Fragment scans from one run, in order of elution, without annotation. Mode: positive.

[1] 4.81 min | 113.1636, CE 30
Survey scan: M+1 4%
Big peaks (above 33% of base peak) | 113.1635
Mid-size peaks (8-33%) | 69.1374
Small peaks (below 8%) | 66.1156

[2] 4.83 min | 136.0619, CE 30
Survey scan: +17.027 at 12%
Big peaks (above 33% of base peak) | 136.0620
Small peaks (below 8%) | 119.0354

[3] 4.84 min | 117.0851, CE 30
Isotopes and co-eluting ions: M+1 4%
Big peaks (above 33% of base peak) | 117.0851
Mid-size peaks (8-33%) | 89.0903
Small peaks (below 8%) | 75.0632

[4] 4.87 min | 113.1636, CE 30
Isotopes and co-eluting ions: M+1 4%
Big peaks (above 33% of base peak) | 113.1635
Mid-size peaks (8-33%) | 69.1374
Small peaks (below 8%) | 66.1155

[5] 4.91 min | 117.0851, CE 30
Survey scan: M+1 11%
Big peaks (above 33% of base peak) | 117.0851
Mid-size peaks (8-33%) | 89.0901
Small peaks (below 8%) | 71.0685, 75.0633, 93.8803, 107.1008

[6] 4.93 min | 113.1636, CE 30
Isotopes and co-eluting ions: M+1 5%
Big peaks (above 33% of base peak) | 89.0487

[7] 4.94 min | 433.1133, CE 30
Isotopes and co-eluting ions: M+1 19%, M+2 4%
Big peaks (above 33% of base peak) | 287.0550

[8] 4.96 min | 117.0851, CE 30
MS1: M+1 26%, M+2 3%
Big peaks (above 33% of base peak) | 117.0851
Mid-size peaks (8-33%) | 89.0902
Small peaks (below 8%) | 71.0686, 75.0633, 87.0988, 107.1007

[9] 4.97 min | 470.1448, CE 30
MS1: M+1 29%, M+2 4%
Big peaks (above 33% of base peak) | 130.0652
Small peaks (below 8%) | 182.0603

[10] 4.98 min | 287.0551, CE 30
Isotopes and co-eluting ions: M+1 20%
Big peaks (above 33% of base peak) | 287.0551
Small peaks (below 8%) | 124.0393, 125.0432, 153.0181, 212.9937

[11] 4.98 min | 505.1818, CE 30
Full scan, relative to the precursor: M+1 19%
Big peaks (above 33% of base peak) | 130.0652
Small peaks (below 8%) | 95.0858, 123.1170, 307.2642

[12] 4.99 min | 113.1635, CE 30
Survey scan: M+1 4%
Big peaks (above 33% of base peak) | 113.1635
Mid-size peaks (8-33%) | 69.1374
Small peaks (below 8%) | 66.1156

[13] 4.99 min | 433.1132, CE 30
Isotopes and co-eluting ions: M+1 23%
Big peaks (above 33% of base peak) | 287.0551

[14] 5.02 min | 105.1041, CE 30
Big peaks (above 33% of base peak) | 60.0810, 61.0844
Small peaks (below 8%) | 58.0655, 59.0686

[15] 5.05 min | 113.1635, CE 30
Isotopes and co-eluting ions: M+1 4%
Big peaks (above 33% of base peak) | 113.1635
Mid-size peaks (8-33%) | 69.1374
Small peaks (below 8%) | 66.1155

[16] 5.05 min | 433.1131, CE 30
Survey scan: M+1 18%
Big peaks (above 33% of base peak) | 287.0551

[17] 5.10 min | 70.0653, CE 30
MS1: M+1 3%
Big peaks (above 33% of base peak) | 70.0653
Small peaks (below 8%) | 68.0496

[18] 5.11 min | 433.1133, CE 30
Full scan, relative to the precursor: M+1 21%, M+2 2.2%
Big peaks (above 33% of base peak) | 287.0550

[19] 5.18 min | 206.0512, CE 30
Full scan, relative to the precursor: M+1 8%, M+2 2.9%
Big peaks (above 33% of base peak) | 130.0653
Mid-size peaks (8-33%) | 156.0683, 162.0374, 189.0483
Small peaks (below 8%) | 155.0605, 161.0296, 206.0492

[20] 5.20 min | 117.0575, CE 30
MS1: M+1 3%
Big peaks (above 33% of base peak) | 117.0574
Small peaks (below 8%) | 66.0467, 71.0685, 89.0587, 89.0901, 90.0465

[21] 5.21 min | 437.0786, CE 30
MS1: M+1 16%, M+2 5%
Big peaks (above 33% of base peak) | 406.0600, 437.0766
Mid-size peaks (8-33%) | 195.0326, 201.0166, 232.9890
Small peaks (below 8%) | 219.0598, 233.9950, 389.0552, 406.1183, 407.0660

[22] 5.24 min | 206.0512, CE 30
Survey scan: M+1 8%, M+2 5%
Big peaks (above 33% of base peak) | 130.0652
Mid-size peaks (8-33%) | 156.0682, 162.0373, 189.0482
Small peaks (below 8%) | 155.0604, 161.0295, 206.0491

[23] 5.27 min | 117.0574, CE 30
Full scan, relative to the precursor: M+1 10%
Big peaks (above 33% of base peak) | 117.0575
Small peaks (below 8%) | 66.0467, 89.0387, 90.0466

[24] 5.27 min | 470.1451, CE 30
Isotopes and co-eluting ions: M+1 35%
Big peaks (above 33% of base peak) | 130.0653
Small peaks (below 8%) | 182.0600

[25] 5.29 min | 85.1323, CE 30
Big peaks (above 33% of base peak) | 57.0339
Mid-size peaks (8-33%) | 57.0533, 68.0500

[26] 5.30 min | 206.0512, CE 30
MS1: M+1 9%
Big peaks (above 33% of base peak) | 130.0653
Mid-size peaks (8-33%) | 156.0683, 162.0374, 189.0483
Small peaks (below 8%) | 155.0605, 161.0296, 206.0489

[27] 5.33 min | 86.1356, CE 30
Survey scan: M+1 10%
Big peaks (above 33% of base peak) | 58.0654, 69.0340, 69.0700

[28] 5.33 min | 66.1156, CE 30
Big peaks (above 33% of base peak) | 66.1155
Small peaks (below 8%) | 62.0874

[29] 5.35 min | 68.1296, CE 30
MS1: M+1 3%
Big peaks (above 33% of base peak) | 66.1156
Small peaks (below 8%) | 68.1296

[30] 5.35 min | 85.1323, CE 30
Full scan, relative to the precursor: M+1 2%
Big peaks (above 33% of base peak) | 66.1156, 68.1296, 85.1323

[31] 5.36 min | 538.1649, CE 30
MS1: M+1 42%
Big peaks (above 33% of base peak) | 376.1118
Mid-size peaks (8-33%) | 361.0883, 538.1651
Small peaks (below 8%) | 167.0710, 184.0737

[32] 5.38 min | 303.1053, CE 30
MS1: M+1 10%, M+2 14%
Big peaks (above 33% of base peak) | 303.1053
Small peaks (below 8%) | 212.9693

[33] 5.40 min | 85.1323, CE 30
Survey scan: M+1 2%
Big peaks (above 33% of base peak) | 66.1156, 68.1296, 85.1323

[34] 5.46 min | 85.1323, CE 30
Big peaks (above 33% of base peak) | 57.0338, 57.0531
Mid-size peaks (8-33%) | 73.0927

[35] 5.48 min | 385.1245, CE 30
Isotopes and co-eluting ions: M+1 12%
Big peaks (above 33% of base peak) | 179.1101, 304.2071
Mid-size peaks (8-33%) | 129.9709, 269.0383

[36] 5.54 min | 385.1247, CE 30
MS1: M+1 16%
Big peaks (above 33% of base peak) | 78.9413, 269.0406, 304.2202

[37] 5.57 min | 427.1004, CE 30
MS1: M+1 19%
Big peaks (above 33% of base peak) | 230.9820, 233.7752, 295.1542, 301.9628

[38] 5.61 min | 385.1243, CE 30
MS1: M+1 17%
Big peaks (above 33% of base peak) | 269.0400
Mid-size peaks (8-33%) | 84.0808, 160.9825, 382.3482

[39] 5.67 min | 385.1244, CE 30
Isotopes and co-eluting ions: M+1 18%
Big peaks (above 33% of base peak) | 269.0401
Mid-size peaks (8-33%) | 53.9976, 89.9743, 149.8425, 160.9823

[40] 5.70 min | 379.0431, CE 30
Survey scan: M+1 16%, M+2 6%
Big peaks (above 33% of base peak) | 379.0438
Mid-size peaks (8-33%) | 84.0808, 203.1100
Small peaks (below 8%) | 220.2288, 245.0219

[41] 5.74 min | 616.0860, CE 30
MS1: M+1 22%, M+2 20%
Big peaks (above 33% of base peak) | 132.0478
Mid-size peaks (8-33%) | 85.0285, 128.0529, 130.0686
Small peaks (below 8%) | 82.0653, 87.0264, 127.0391, 145.0497, 178.0360, 374.0765

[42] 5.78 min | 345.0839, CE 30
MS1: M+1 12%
Big peaks (above 33% of base peak) | 147.0475, 149.0429
Mid-size peaks (8-33%) | 119.0527, 121.0484, 148.0509, 183.0310
Small peaks (below 8%) | 55.0546, 85.0285, 117.0370, 120.0559

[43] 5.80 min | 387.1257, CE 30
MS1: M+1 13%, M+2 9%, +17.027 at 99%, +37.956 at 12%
Big peaks (above 33% of base peak) | 147.0475
Mid-size peaks (8-33%) | 119.0527, 181.0353, 207.0658, 343.0870
Small peaks (below 8%) | 130.0507, 162.0554, 163.0595, 175.0397, 369.2397

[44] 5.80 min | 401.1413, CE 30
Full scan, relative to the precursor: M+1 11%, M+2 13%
Big peaks (above 33% of base peak) | 59.0607
Small peaks (below 8%) | 212.6678

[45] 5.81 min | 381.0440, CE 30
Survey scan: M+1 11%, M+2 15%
Big peaks (above 33% of base peak) | 381.0439
Small peaks (below 8%) | 70.8968, 85.0132, 103.8933, 137.0500, 176.0713, 177.0731, 214.2290, 218.9912, 317.0471

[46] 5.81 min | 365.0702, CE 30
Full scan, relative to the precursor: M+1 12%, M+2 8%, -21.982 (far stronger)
Big peaks (above 33% of base peak) | 203.0172, 301.0717, 365.0700
Small peaks (below 8%) | 139.0188, 167.0315, 185.0424, 217.0036, 219.0293, 350.0457

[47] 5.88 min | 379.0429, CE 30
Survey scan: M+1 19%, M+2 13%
Big peaks (above 33% of base peak) | 212.9222, 379.0402
Mid-size peaks (8-33%) | 172.9862, 217.0434
Small peaks (below 8%) | 77.0100, 97.0261, 245.0220, 267.8578

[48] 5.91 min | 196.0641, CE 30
Big peaks (above 33% of base peak) | 196.0643
Mid-size peaks (8-33%) | 81.0700, 84.0444, 95.0856

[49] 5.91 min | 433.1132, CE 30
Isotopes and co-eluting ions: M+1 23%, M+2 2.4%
Big peaks (above 33% of base peak) | 287.0551

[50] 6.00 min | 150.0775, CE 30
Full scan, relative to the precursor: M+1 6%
Big peaks (above 33% of base peak) | 150.0775
Small peaks (below 8%) | 150.0487, 150.0995, 150.1059

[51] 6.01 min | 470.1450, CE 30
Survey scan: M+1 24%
Big peaks (above 33% of base peak) | 130.0652
Small peaks (below 8%) | 182.0604

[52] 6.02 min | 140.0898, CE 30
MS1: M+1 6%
Big peaks (above 33% of base peak) | 140.0898
Small peaks (below 8%) | 95.0683, 97.0840, 113.0789

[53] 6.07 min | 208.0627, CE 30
Big peaks (above 33% of base peak) | 120.0526, 148.0475, 176.0425
Mid-size peaks (8-33%) | 92.0576, 119.0493, 131.0687, 147.0441, 175.0395
Small peaks (below 8%) | 91.0543, 158.0431

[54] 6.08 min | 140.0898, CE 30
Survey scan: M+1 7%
Big peaks (above 33% of base peak) | 140.0899
Small peaks (below 8%) | 97.0841, 113.0789

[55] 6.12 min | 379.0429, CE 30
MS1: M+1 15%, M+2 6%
Big peaks (above 33% of base peak) | 311.2792, 316.7329, 337.9674, 374.4066, 379.0397

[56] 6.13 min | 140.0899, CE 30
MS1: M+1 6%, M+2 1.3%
Big peaks (above 33% of base peak) | 140.0899
Small peaks (below 8%) | 97.0841, 113.0790

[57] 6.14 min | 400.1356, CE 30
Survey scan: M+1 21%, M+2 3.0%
Big peaks (above 33% of base peak) | 60.0559
Small peaks (below 8%) | 136.0626, 161.0792, 268.1045

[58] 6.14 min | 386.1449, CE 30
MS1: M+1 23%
Big peaks (above 33% of base peak) | 60.0559, 83.0732
Mid-size peaks (8-33%) | 156.0846, 224.0771
Small peaks (below 8%) | 61.0109, 82.0656, 96.0808, 294.7868

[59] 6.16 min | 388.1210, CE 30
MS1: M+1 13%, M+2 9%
Big peaks (above 33% of base peak) | 60.0559

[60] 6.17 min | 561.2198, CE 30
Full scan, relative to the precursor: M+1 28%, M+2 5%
Big peaks (above 33% of base peak) | 60.0559

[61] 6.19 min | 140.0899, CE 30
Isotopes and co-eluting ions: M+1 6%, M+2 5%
Big peaks (above 33% of base peak) | 140.0899
Small peaks (below 8%) | 97.0841, 113.0793

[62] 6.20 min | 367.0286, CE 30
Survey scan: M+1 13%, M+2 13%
Big peaks (above 33% of base peak) | 367.0282
Small peaks (below 8%) | 114.0549, 117.1537, 203.0473, 204.9759, 303.0304

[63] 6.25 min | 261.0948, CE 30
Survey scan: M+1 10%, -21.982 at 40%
Big peaks (above 33% of base peak) | 261.0948
Small peaks (below 8%) | 261.1598

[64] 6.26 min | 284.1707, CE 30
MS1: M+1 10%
Big peaks (above 33% of base peak) | 79.9932, 89.1074, 136.0622, 162.0325, 253.1289

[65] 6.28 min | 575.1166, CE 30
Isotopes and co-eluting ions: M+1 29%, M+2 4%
Big peaks (above 33% of base peak) | 575.1170
Mid-size peaks (8-33%) | 95.0366, 111.0508, 315.1319

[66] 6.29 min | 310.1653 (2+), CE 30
Big peaks (above 33% of base peak) | 251.0916, 310.1652
Mid-size peaks (8-33%) | 332.1255
Small peaks (below 8%) | 59.0733, 114.5654, 126.0673, 144.1017, 207.0651, 252.0947, 280.1220

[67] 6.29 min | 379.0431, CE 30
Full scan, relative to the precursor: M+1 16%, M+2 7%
Big peaks (above 33% of base peak) | 141.1569, 218.0894, 318.0746, 379.0404

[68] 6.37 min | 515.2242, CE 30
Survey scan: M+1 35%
Big peaks (above 33% of base peak) | 79.1002, 90.0046, 151.0875, 308.1152

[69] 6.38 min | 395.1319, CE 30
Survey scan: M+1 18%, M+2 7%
Big peaks (above 33% of base peak) | 395.1317
Small peaks (below 8%) | 214.0437

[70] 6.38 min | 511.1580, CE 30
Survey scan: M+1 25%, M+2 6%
Big peaks (above 33% of base peak) | 511.1591
Small peaks (below 8%) | 184.0732, 356.8139, 467.1724

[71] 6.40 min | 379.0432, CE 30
Big peaks (above 33% of base peak) | 132.0842, 217.1049
Mid-size peaks (8-33%) | 84.0809, 133.0878, 379.0444

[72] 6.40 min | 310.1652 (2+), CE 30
Big peaks (above 33% of base peak) | 251.0916, 310.1650, 332.1257
Mid-size peaks (8-33%) | 59.0733, 114.5653, 126.0677, 252.0952
Small peaks (below 8%) | 58.0655, 92.5522, 144.1020

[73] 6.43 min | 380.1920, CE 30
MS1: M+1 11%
Big peaks (above 33% of base peak) | 134.0799, 146.0636
Mid-size peaks (8-33%) | 84.0810

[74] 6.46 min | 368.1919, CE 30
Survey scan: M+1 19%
Big peaks (above 33% of base peak) | 214.0649
Mid-size peaks (8-33%) | 187.9425, 190.1587, 206.0816, 229.1819, 254.2678

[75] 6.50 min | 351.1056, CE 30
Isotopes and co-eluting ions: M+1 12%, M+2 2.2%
Big peaks (above 33% of base peak) | 351.1053

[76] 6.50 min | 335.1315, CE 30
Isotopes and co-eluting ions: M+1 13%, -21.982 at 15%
Big peaks (above 33% of base peak) | 335.1314
Small peaks (below 8%) | 173.0786

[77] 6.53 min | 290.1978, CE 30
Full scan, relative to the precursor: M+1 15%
Big peaks (above 33% of base peak) | 160.0758
Small peaks (below 8%) | 145.0523, 259.1790, 290.1980

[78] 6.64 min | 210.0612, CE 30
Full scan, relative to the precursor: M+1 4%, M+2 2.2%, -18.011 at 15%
Big peaks (above 33% of base peak) | 88.0758, 123.0112, 141.0002

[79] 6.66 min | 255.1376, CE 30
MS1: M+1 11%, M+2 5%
Big peaks (above 33% of base peak) | 210.0796
Small peaks (below 8%) | 211.0822

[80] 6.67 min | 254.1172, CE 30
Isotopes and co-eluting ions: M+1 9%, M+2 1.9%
Big peaks (above 33% of base peak) | 210.0796
Small peaks (below 8%) | 195.1135, 254.1170

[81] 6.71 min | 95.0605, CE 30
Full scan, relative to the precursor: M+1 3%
Big peaks (above 33% of base peak) | 95.0605
Mid-size peaks (8-33%) | 68.0496

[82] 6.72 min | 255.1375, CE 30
Big peaks (above 33% of base peak) | 210.0797
Small peaks (below 8%) | 54.2466, 82.8147, 112.8956, 180.3298, 219.6117

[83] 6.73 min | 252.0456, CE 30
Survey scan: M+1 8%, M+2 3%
Big peaks (above 33% of base peak) | 96.0810, 217.2895
Mid-size peaks (8-33%) | 56.8837, 95.1883, 240.6547

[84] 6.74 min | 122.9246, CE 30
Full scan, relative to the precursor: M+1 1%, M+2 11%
Big peaks (above 33% of base peak) | 80.0496
Mid-size peaks (8-33%) | 52.5892, 61.2573, 108.7354

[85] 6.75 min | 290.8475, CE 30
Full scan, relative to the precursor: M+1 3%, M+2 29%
Big peaks (above 33% of base peak) | 122.9246
Mid-size peaks (8-33%) | 131.1293, 206.8862
Small peaks (below 8%) | 60.0559, 72.0808, 114.1027, 132.1335, 160.0756, 161.0793

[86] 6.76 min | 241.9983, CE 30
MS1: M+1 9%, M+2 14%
Big peaks (above 33% of base peak) | 241.9982

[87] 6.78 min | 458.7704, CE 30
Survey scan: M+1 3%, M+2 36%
Big peaks (above 33% of base peak) | 122.9246, 206.8861
Small peaks (below 8%) | 290.8473

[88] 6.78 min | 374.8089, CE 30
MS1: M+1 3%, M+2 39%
Big peaks (above 33% of base peak) | 122.9247, 206.8861
Small peaks (below 8%) | 290.8466

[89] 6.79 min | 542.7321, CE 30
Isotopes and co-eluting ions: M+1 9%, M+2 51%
Big peaks (above 33% of base peak) | 122.9247, 206.8862, 290.8476
Small peaks (below 8%) | 133.1013, 137.0960, 191.1434

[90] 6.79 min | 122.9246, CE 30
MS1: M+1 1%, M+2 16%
Big peaks (above 33% of base peak) | 50.1938, 53.1573, 56.6737, 84.6772, 96.9882, 100.6506, 104.7956

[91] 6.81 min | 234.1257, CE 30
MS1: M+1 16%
Big peaks (above 33% of base peak) | 170.0997, 234.1256
Mid-size peaks (8-33%) | 52.9480, 69.0699, 108.0354, 121.1600

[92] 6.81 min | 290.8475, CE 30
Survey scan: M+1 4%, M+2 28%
Big peaks (above 33% of base peak) | 122.9246
Small peaks (below 8%) | 206.8861

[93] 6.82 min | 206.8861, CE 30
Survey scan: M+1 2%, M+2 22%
Big peaks (above 33% of base peak) | 122.9247

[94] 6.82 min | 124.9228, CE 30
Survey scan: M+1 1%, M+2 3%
Big peaks (above 33% of base peak) | 50.0577, 99.5084, 111.7347

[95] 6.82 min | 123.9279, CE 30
Big peaks (above 33% of base peak) | 83.0604, 88.0653

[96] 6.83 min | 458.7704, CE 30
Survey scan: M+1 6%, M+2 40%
Big peaks (above 33% of base peak) | 122.9246, 206.8861
Small peaks (below 8%) | 290.8473

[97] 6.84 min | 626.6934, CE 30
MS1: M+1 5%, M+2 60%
Big peaks (above 33% of base peak) | 122.9246, 206.8861, 290.8474
Small peaks (below 8%) | 374.8076

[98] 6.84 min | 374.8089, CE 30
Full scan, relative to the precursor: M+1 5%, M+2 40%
Big peaks (above 33% of base peak) | 122.9246, 206.8861
Small peaks (below 8%) | 290.8479

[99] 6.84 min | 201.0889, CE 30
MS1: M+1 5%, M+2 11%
Big peaks (above 33% of base peak) | 66.7541, 67.2379, 84.7690, 113.6381

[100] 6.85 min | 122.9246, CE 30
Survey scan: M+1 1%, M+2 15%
Big peaks (above 33% of base peak) | 62.7532, 66.3567, 72.0484, 74.2131, 74.9429, 75.9594

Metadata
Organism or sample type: Arabidopsis thaliana
Instrument: Thermo Q Exactive HF hybrid Orbitrap
Sample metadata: method: HILIC amide, positive mode; material: plant tissue
Data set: Arabidopsis Nit1 knockout metabolomics
